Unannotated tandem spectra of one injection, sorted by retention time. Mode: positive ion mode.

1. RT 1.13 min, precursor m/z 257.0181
178.944 100
134.955 50
196.959 22
162.972 14
194.961 12
239.148 12
176.945 11
179.954 9
111.119 8
145.124 8
180.988 8
199.918 7
133.959 7
153.995 7
199.980 7
182.945 7
185.971 7
101.105 6
185.126 6
215.919 6
124.042 6
162.000 6
93.078 6
176.924 6
255.155 6
135.958 6
148.123 6
150.968 6

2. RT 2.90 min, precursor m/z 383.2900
251.126 100
381.182 76
349.203 58
351.177 45
163.075 42
261.138 40
296.154 40
164.071 39
249.140 39
223.097 37
350.205 37
363.184 37
249.110 33
208.106 30
308.969 29
305.043 29
195.109 28
333.169 28
149.059 27
167.069 26
286.122 26
321.132 25
191.069 25
277.190 25
289.064 25
369.147 25
279.161 24
126.067 24

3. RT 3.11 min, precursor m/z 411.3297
409.220 100
365.191 79
277.139 57
377.193 37
193.078 24
263.127 22
177.086 21
149.057 19
223.129 19
261.110 19
264.163 17
216.102 17
307.182 17
337.190 16
287.162 16
324.199 16
278.139 15
366.196 15
149.024 15
279.157 15
393.230 15
308.194 15
359.174 15
132.995 14
138.071 14
296.159 13
124.033 13
306.183 13

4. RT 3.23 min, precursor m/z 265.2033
189.089 100
147.078 93
193.053 92
247.135 84
263.120 77
149.096 70
189.057 67
197.057 67
181.131 66
89.014 65
135.929 65
124.014 64
153.093 64
206.031 64
185.105 63
105.073 62
171.109 59
188.988 59
136.052 58
143.084 57
103.053 56
187.103 56
188.054 56
93.071 55
165.126 55
173.139 55
214.093 55
263.093 55

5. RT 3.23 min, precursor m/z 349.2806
207.099 100
262.154 42
303.154 20
347.188 15
347.131 14
203.108 12
213.136 11
261.144 10
317.159 10
329.144 10
123.105 10
257.086 10
205.093 9
289.159 9
209.115 9
224.980 9
257.156 9
154.075 9
163.122 9
267.208 9
145.070 8
225.117 8
331.116 8
191.064 8
154.104 8
167.077 8
181.096 8
176.116 8

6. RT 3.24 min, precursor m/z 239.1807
181.123 100
182.124 25
162.973 15
149.094 12
237.145 12
135.117 11
145.097 11
237.075 10
102.993 9
203.099 8
205.123 8
218.106 8
153.135 8
169.025 8
179.097 8
200.057 8
145.060 8
221.112 8
228.119 8
222.094 7
196.998 7
145.017 7
167.085 7
166.864 7
149.060 7
193.988 7
225.049 7
121.061 7

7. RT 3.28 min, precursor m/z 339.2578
158.153 100
207.099 35
179.068 21
159.154 20
203.108 19
167.035 18
256.097 17
193.083 17
181.121 16
279.121 15
182.131 11
293.216 11
297.106 11
116.110 10
235.126 10
128.037 10
123.116 9
139.001 9
150.026 9
205.123 9
223.095 9
243.077 9
102.092 9
252.076 9
125.095 9
195.098 9
225.120 9
139.072 9

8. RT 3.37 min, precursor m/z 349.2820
347.185 100
207.098 46
331.185 36
208.100 29
206.126 25
305.172 21
273.145 20
260.139 19
247.128 18
189.094 18
207.129 16
219.135 15
262.149 15
263.128 15
222.119 15
159.079 15
195.102 14
99.047 14
283.076 14
261.084 14
270.064 12
271.089 12
304.156 12
177.230 11
257.119 11
291.163 11
303.150 11
315.183 11

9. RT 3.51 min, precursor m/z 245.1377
203.105 100
243.131 44
204.108 39
191.084 30
205.099 28
129.059 27
165.089 27
197.156 26
117.069 25
155.063 25
162.971 24
161.812 24
182.057 23
137.028 23
145.098 23
166.968 23
181.047 23
199.150 23
203.129 23
225.047 23
236.111 23
226.084 22
237.087 22
241.056 22
178.061 21
199.117 21
108.992 20
166.994 20

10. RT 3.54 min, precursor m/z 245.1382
203.106 100
226.076 62
243.082 48
160.076 37
185.055 37
211.056 33
164.969 30
188.047 30
107.050 29
157.019 29
209.037 29
175.149 28
205.969 28
162.915 28
201.121 28
161.031 27
203.958 27
152.048 26
155.103 26
161.094 26
129.072 26
189.162 26
125.006 25
149.057 25
119.089 24
179.039 24
186.949 24
205.028 24

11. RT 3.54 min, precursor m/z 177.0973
149.023 100
101.001 33
150.025 19
149.096 10
121.097 9
116.006 9
121.029 9
147.062 8
93.038 8
164.032 8
122.036 8
158.119 8
161.127 8
137.000 7
135.113 6
175.118 6
111.962 6
105.063 6

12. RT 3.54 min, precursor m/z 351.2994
349.197 100
207.099 65
317.201 51
333.206 43
263.122 41
233.148 36
346.719 34
191.126 31
203.146 30
153.090 29
320.193 28
289.184 28
199.004 27
247.124 26
307.151 26
135.115 26
208.105 26
223.129 26
119.082 25
123.035 25
158.098 25
101.095 25
163.104 25
225.041 25
241.170 25
218.120 24
221.118 24
227.051 24

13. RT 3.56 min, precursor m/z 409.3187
235.130 100
363.180 72
305.173 58
407.199 47
304.163 40
237.081 32
373.189 31
375.212 30
364.180 29
159.118 28
385.851 27
190.080 27
265.044 27
365.198 26
146.070 25
218.005 24
231.141 24
171.120 24
365.149 24
372.178 24
187.072 23
157.101 23
165.127 23
240.080 23
177.048 22
191.110 22
206.126 22
247.132 22

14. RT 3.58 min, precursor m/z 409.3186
375.223 100
235.129 97
305.171 91
363.176 91
223.128 72
261.150 64
293.138 56
407.153 55
137.057 43
166.097 43
273.152 39
306.180 39
364.182 37
376.223 35
359.221 32
211.098 32
343.142 32
119.089 31
365.191 31
131.087 30
212.129 29
142.017 29
194.167 29
393.223 28
154.076 27
165.133 27
121.104 27
245.123 27

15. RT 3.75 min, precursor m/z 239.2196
181.117 100
237.183 89
221.156 82
123.111 77
180.982 76
162.973 71
172.066 71
187.110 67
205.121 65
139.111 64
200.115 64
226.937 64
145.102 63
155.070 63
127.000 59
169.101 59
154.961 57
165.020 55
195.136 55
131.097 54
224.132 54
195.937 53
210.116 52
117.067 51
153.129 51
181.993 51
200.985 51
193.126 49

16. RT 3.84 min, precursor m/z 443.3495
363.251 100
187.145 78
273.142 73
441.232 73
362.107 62
323.159 59
288.117 58
385.196 54
399.458 54
193.160 53
215.028 53
207.085 52
277.076 52
95.088 51
240.152 51
367.129 49
261.146 48
163.193 47
241.155 47
441.168 47
105.071 46
187.105 46
399.195 46
408.135 46
334.186 45
387.253 45
399.232 45
136.991 44

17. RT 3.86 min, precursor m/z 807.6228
437.193 100
438.195 25
393.224 17
394.229 13
439.207 10
375.201 5
805.405 5
412.677 5
453.171 5
805.480 4
189.089 4
434.282 4
420.226 4

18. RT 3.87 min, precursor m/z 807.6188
437.192 100
438.194 41
393.223 36
394.233 13
453.173 11
435.224 8
380.215 6
217.052 6
171.017 5
290.182 5
308.172 5
439.195 5
711.777 5
262.115 5
655.055 5
189.092 5
435.189 5
594.147 5
383.154 5
438.342 5
760.020 5
309.270 5
511.133 5
203.139 4
213.168 4
391.176 4
264.045 4
398.236 4

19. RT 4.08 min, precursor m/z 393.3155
250.154 100
303.118 72
249.145 46
279.156 37
359.217 37
347.184 36
151.033 29
287.157 24
193.084 23
247.133 23
251.153 19
348.187 19
236.138 18
152.044 17
237.139 17
205.085 16
357.200 16
375.219 15
265.136 14
261.142 14
391.213 14
159.100 13
93.072 13
159.075 13
335.178 12
150.066 12
199.076 12
152.082 12

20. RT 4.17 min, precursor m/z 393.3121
323.182 100
249.147 96
347.182 93
277.144 69
279.157 64
250.152 63
375.209 62
235.133 45
305.137 42
309.162 41
223.134 40
309.204 39
193.084 37
287.168 36
348.192 32
159.124 31
161.067 31
194.088 31
161.993 30
117.859 29
289.153 29
219.099 28
245.146 28
359.211 28
191.073 27
314.248 27
123.045 27
145.057 27

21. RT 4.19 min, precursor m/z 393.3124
249.147 100
391.210 92
323.180 58
347.183 56
250.149 53
235.128 50
279.153 46
375.209 34
359.213 27
247.128 24
348.188 24
358.204 24
205.083 22
211.154 20
275.168 19
177.099 19
223.126 19
107.089 18
143.997 16
150.028 16
151.068 15
155.103 15
159.078 15
161.138 14
207.094 14
233.112 14
262.153 14
303.115 14

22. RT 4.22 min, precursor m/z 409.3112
279.156 100
235.128 51
249.142 42
363.178 35
261.145 25
250.154 21
194.126 20
278.151 14
280.159 14
153.055 13
277.138 13
193.117 12
207.136 12
110.038 12
296.151 12
364.183 12
223.130 11
191.106 11
295.151 10
123.040 9
179.106 9
222.154 9
349.160 9
161.060 9
149.055 9
179.067 9
305.168 9
345.152 9

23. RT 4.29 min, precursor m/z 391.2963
277.141 100
279.151 87
275.162 74
205.082 66
261.142 64
373.203 58
280.158 51
307.178 46
357.207 42
359.226 42
307.149 41
276.164 40
291.241 40
374.188 40
167.027 39
305.140 39
169.159 38
151.041 37
149.060 36
262.156 36
249.146 35
389.254 35
250.156 32
263.087 29
149.096 28
187.893 28
194.132 28
278.149 28

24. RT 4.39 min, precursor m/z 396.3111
155.036 100
393.199 86
358.152 74
243.042 70
217.082 68
233.110 67
185.053 66
337.174 66
265.104 64
313.083 63
339.198 63
353.158 63
357.117 62
394.214 62
250.188 61
202.094 58
291.194 58
377.858 58
199.107 57
292.159 57
339.153 57
261.102 55
344.133 55
380.192 55
155.099 54
271.158 54
137.056 53
207.974 53

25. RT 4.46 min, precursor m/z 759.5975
391.209 100
392.210 72
345.168 30
393.225 23
135.077 16
409.221 15
261.146 14
307.141 14
275.163 13
277.144 11
279.159 11
456.334 11
286.167 10
373.191 10
241.942 10
186.013 10
234.160 10
335.136 9
551.299 9
333.182 9
289.141 9
439.294 9
327.127 9
744.398 9
148.081 8
193.078 8
207.103 8
499.095 8

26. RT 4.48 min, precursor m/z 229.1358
151.038 100
160.026 21
152.038 20
183.080 19
178.091 19
207.115 19
227.106 19
209.184 18
106.036 18
125.131 18
135.114 17
138.969 16
145.927 16
105.033 16
187.087 16
217.065 16
173.082 16
183.118 16
195.115 16
117.930 15
145.096 15
127.084 15
198.089 15
227.059 15
123.041 14
189.098 14
144.010 14
95.047 13

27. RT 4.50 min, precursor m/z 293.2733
247.133 100
160.131 38
125.998 37
275.201 27
135.083 19
270.032 18
215.082 16
274.105 16
65.031 16
123.078 16
199.132 15
246.151 15
139.076 15
276.216 15
187.114 15
215.105 15
136.070 14
173.139 14
220.139 14
247.085 14
251.117 14
171.103 14
98.978 13
121.029 13
140.115 13
236.213 13
264.279 13
97.868 13

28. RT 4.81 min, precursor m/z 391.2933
179.105 100
338.226 33
245.116 30
249.136 30
282.167 26
293.134 26
304.151 21
248.138 21
223.132 20
239.104 19
257.123 19
297.149 19
233.909 19
276.262 18
281.151 18
333.162 18
377.254 18
180.110 18
204.106 18
267.936 18
315.155 18
119.083 17
308.161 17
324.230 17
123.044 17
337.220 17
280.175 16
145.101 16

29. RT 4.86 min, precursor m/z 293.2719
291.194 100
160.132 61
105.069 39
291.146 31
168.111 25
216.064 23
143.092 22
163.115 22
273.213 22
235.216 22
249.188 22
107.082 20
133.102 20
205.156 20
247.133 20
99.078 20
179.068 20
135.080 19
137.020 19
199.108 19
169.108 19
232.174 19
175.141 18
149.020 18
157.096 18
174.105 18
123.114 17
126.840 17

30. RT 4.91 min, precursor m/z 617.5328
331.186 100
332.193 34
313.171 22
333.205 16
313.206 9
333.242 9
313.071 9
235.137 8
246.124 8
246.158 8
149.134 7
293.134 7
131.011 7
334.192 7
249.061 7
309.196 7
377.234 7
315.201 7
351.155 7
337.133 7
389.223 7
229.083 6
236.096 6
247.158 6
161.053 6
329.194 6
438.204 6
103.981 6

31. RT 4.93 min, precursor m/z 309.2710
149.093 100
235.130 44
166.095 24
291.192 22
195.100 14
207.098 9
236.131 8
165.088 8
292.199 6
307.158 6
249.142 5
167.102 5
221.113 4

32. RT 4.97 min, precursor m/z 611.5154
229.073 100
325.168 78
307.160 67
211.063 64
343.178 45
383.174 38
247.084 38
243.091 24
181.057 19
230.078 16
309.159 15
325.236 14
248.092 14
308.156 14
344.180 13
213.078 13
313.170 12
341.169 12
309.203 12
225.077 11
169.204 10
167.969 9
479.269 9
281.148 9
341.195 9
609.343 9
255.088 9
326.178 9

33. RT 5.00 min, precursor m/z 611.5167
325.168 100
211.063 85
307.157 85
343.179 68
229.074 68
247.082 29
383.171 24
199.064 23
308.160 20
212.064 20
326.170 20
217.071 17
227.060 16
309.202 15
183.067 15
331.185 15
225.089 15
230.077 15
223.066 14
295.159 14
325.254 14
344.183 13
479.266 13
78.958 13
347.181 12
384.227 12
309.168 12
175.148 11

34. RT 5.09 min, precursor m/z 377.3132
331.188 100
235.130 26
375.216 24
299.161 22
290.183 22
332.187 21
375.254 13
333.192 12
363.334 9
201.168 9
187.076 9
173.054 8
287.161 8
318.007 8
117.072 7
246.151 7
301.174 7
313.175 7
317.149 7
111.050 7
236.133 7
251.162 7
276.162 7
289.174 7
363.250 7
190.122 7
287.200 7
180.115 7

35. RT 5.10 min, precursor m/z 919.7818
633.364 100
331.155 88
325.173 59
405.154 48
639.376 48
611.383 46
347.146 43
501.244 40
269.105 38
232.143 37
307.157 37
251.097 35
349.163 35
617.366 34
229.077 34
325.136 34
332.156 32
247.084 32
241.072 31
317.068 29
406.165 28
251.059 27
634.374 27
211.066 26
407.198 26
433.926 25
417.148 24
533.284 24

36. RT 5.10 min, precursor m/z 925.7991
922.010 100
639.380 48
923.007 36
313.174 33
229.080 27
355.176 21
640.372 20
307.157 20
357.147 18
332.184 15
356.182 14
331.178 14
641.394 12
642.401 12
351.161 11
197.052 11
333.171 11
414.454 10
529.276 10
347.145 10
135.079 10
299.080 10
326.181 9
399.741 9
369.173 9
423.209 9
524.266 9
157.020 9

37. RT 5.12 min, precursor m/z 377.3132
331.188 100
235.130 45
332.190 15
263.159 14
333.199 14
375.218 9
362.241 9
291.155 9
289.182 9
334.210 8
250.150 7
290.181 7
359.221 7
189.090 6
91.057 6
301.181 6
227.098 6
361.231 6
204.113 5
136.094 5
194.127 5
360.224 5
189.128 5
193.119 5
245.156 5
92.058 5
123.045 5
314.165 5

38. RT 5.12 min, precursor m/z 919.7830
633.368 100
349.176 92
280.144 78
417.158 74
268.084 72
291.133 69
326.134 65
181.128 62
199.121 62
297.146 62
341.945 62
200.040 60
362.197 60
269.111 59
423.210 59
314.190 56
636.504 56
199.034 55
231.083 55
300.189 55
403.241 54
539.223 54
195.104 53
313.126 53
347.167 53
367.172 53
372.182 53
617.408 53

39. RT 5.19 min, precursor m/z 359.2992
357.199 100
166.075 59
357.141 55
145.064 54
351.212 54
121.108 52
179.099 52
158.964 51
133.088 50
233.189 50
344.241 50
205.123 47
206.948 47
285.171 45
135.116 45
143.070 45
122.113 44
137.049 44
317.131 44
107.048 43
119.085 43
343.267 42
127.041 41
201.122 41
285.299 41
301.177 41
80.083 40
150.097 40

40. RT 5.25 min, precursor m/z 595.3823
309.203 100
310.200 14
510.187 13
241.125 11
242.278 11
202.043 10
361.172 10
310.272 9
135.005 9
592.323 9
509.172 9
207.103 8
235.089 8
243.144 8
300.191 8
325.170 8
529.244 8
217.076 8
177.127 8
306.203 8
322.178 8
409.227 8
116.992 7
193.094 7
383.003 7
311.048 7
331.183 7
377.231 7

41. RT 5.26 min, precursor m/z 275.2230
202.128 100
158.963 98
191.143 95
217.164 95
273.177 95
133.099 91
147.082 91
146.106 89
145.099 87
214.087 87
209.141 85
197.096 84
159.113 82
195.001 82
197.045 82
213.169 82
218.171 82
171.037 80
171.118 80
193.088 80
213.122 78
268.034 76
233.113 75
245.186 75
273.097 73
217.120 71
218.077 71
273.150 71

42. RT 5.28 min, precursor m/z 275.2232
273.181 100
149.096 72
221.129 57
157.104 50
189.012 48
232.178 47
115.057 46
133.024 45
221.149 45
256.181 45
151.125 44
203.142 44
259.203 44
189.127 43
254.115 43
229.099 42
261.038 42
140.103 41
163.142 41
161.092 40
135.044 38
136.117 36
190.122 36
201.161 36
211.144 36
222.976 36
121.099 35
142.077 35

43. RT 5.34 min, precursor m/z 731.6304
377.228 100
378.230 44
290.185 19
275.161 16
193.119 12
185.083 10
179.104 8
313.040 8
152.117 7
246.934 7
289.132 7
208.109 7
377.822 7
575.830 7
110.031 7
223.169 7
248.177 7
195.095 6
291.217 6
452.739 6
289.176 6
328.109 6
123.036 6
357.188 6
455.313 6
729.396 6
262.154 6
359.216 6

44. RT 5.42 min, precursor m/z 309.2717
179.067 100
180.070 11
207.103 6
181.073 4

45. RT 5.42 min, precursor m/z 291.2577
160.132 100
289.176 70
135.123 57
280.986 47
121.069 47
233.074 41
251.114 41
233.147 39
253.069 39
140.983 38
220.936 38
186.053 37
209.003 37
137.131 36
149.023 36
140.105 35
189.130 35
247.210 35
273.214 34
287.109 34
165.020 33
136.975 31
172.101 31
201.048 29

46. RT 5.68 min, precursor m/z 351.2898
349.198 100
251.124 65
233.111 12
216.167 7
273.180 7
284.921 6
349.266 6
221.160 6
221.110 6
110.036 6
214.174 5
207.098 5
280.167 5
229.074 5
166.100 5
217.166 5
278.147 5
149.090 5
218.170 5
239.126 5
193.113 5
181.097 5
234.749 5
253.136 5
297.206 5
313.237 5
194.093 5
279.156 5

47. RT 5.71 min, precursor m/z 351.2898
349.196 100
251.125 73
250.112 12
252.126 11
233.112 11
221.115 11
234.117 10
334.223 8
310.148 7
138.850 7
210.110 7
349.137 7
140.048 6
98.976 6
191.109 6
136.969 6
293.073 6
293.175 6
249.105 6
103.074 6
120.089 6
150.066 6
151.043 6
153.089 6
207.097 6
162.138 5
181.085 5
225.071 5

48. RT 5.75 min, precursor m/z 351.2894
251.125 100
252.130 30
349.188 20
207.100 17
233.116 12
149.055 12
349.235 11
174.897 9
303.240 9
306.202 9
123.040 9
209.126 9
221.117 9
281.143 9
123.077 8
194.128 8
182.084 8
195.100 8
212.901 8
241.112 8
319.228 8
147.079 8
107.018 8
166.097 8
222.091 8
231.063 8
239.090 8
318.222 8

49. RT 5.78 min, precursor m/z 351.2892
251.124 100
349.183 40
233.116 18
166.095 17
252.124 13
135.001 12
179.099 11
306.171 9
207.090 9
147.083 9
171.138 9
181.108 9
305.173 9
235.101 8
349.324 8
166.113 8
254.105 8
95.048 7
103.038 7
123.042 7
151.098 7
184.112 7
193.159 7
349.290 7
210.154 7
315.167 7
331.265 7
333.167 7

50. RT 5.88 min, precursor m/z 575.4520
299.162 100
300.163 21
317.174 16
277.177 8
297.240 8
318.174 8
315.212 5
140.068 5
297.187 5
201.078 5
300.087 5
93.067 5
135.081 5
291.144 5
542.355 5
307.163 4
170.051 4
215.091 4
218.008 4
263.085 4
478.154 4
210.970 4
243.058 4
287.128 4
361.227 4
410.053 4
156.134 4
432.190 4

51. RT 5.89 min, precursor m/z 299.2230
297.206 100
191.104 33
229.074 27
278.078 25
147.082 24
128.061 24
258.278 23
140.116 23
177.018 22
247.084 22
224.013 22
239.120 22
129.068 21
163.115 21
185.092 21
191.134 21
227.138 21
277.175 21
295.079 21
143.867 20
155.084 20
209.117 20
247.058 20
259.066 20
279.200 20
264.032 19
261.136 19
167.067 18

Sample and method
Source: Cyanobacteria
Acquired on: maXis
Preparation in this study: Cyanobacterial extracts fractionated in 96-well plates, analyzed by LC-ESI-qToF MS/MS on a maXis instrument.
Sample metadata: method: LC-ESI-qToF MS/MS, maXis
Dataset: Cyanobacteria
MassIVE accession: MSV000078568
